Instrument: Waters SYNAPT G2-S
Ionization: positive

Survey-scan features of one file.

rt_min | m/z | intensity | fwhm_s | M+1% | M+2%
12.31 | 650.410 | 2.5e4 | 7 | 67 | -
12.31 | 647.932 | 2.2e4 | 7 | 68 | -
12.31 | 658.396 | 2.0e4 | 7 | 66 | -
12.31 | 639.944 | 1.9e4 | 7 | 64 | -
12.31 | 637.467 | 1.4e4 | 7 | 70 | -
12.31 | 642.422 | 9.8e3 | 7 | 69 | -
12.31 | 628.954 | 3.7e3 | 7 | 78 | -
12.31 | 639.419 | 2.9e3 | 7 | - | -
12.32 | 628.396 | 2.0e4 | 6 | 64 | -
12.32 | 625.920 | 1.9e4 | 6 | 67 | -
12.32 | 636.383 | 1.6e4 | 6 | 67 | -
12.32 | 617.931 | 1.5e4 | 6 | 72 | -
12.32 | 615.454 | 1.2e4 | 6 | 63 | -
12.32 | 620.410 | 8.2e3 | 6 | 63 | -
12.32 | 606.941 | 3.6e3 | 6 | 70 | -
12.37 | 606.384 | 1.3e4 | 7 | 63 | -
12.37 | 603.906 | 1.2e4 | 7 | 66 | -
12.37 | 614.371 | 1.0e4 | 7 | 60 | -
12.37 | 595.918 | 9.9e3 | 7 | 69 | -
12.37 | 593.441 | 8.1e3 | 7 | 60 | -
12.37 | 598.397 | 5.6e3 | 7 | 67 | -
12.37 | 584.927 | 2.7e3 | 7 | 69 | -
12.38 | 581.893 | 9.4e3 | 6 | 54 | -
12.38 | 584.371 | 8.3e3 | 6 | 67 | -
12.38 | 573.905 | 7.4e3 | 6 | 61 | -
12.38 | 592.357 | 6.3e3 | 6 | 65 | -
12.38 | 571.428 | 4.8e3 | 7 | 73 | -
12.38 | 576.384 | 4.2e3 | 6 | 58 | -
12.40 | 441.297 | 7.4e4 | 10 | 23 | 3
12.40 | 457.271 | 5.2e4 | 10 | 23 | 8
12.40 | 419.315 | 5.2e3 | 11 | 28 | -
12.42 | 562.357 | 5.2e3 | 6 | 62 | -
12.42 | 559.880 | 4.6e3 | 6 | 59 | -
12.42 | 551.892 | 4.2e3 | 6 | 59 | -
12.42 | 570.345 | 3.4e3 | 6 | 61 | -
12.42 | 549.415 | 2.9e3 | 6 | 64 | -
12.55 | 194.140 | 4.6e3 | 214 | - | -
12.66 | 140.118 | 3.4e3 | 210 | - | -
12.78 | 110.071 | 8.5e3 | 211 | - | -
12.89 | 455.313 | 2.7e4 | 18 | 26 | 5
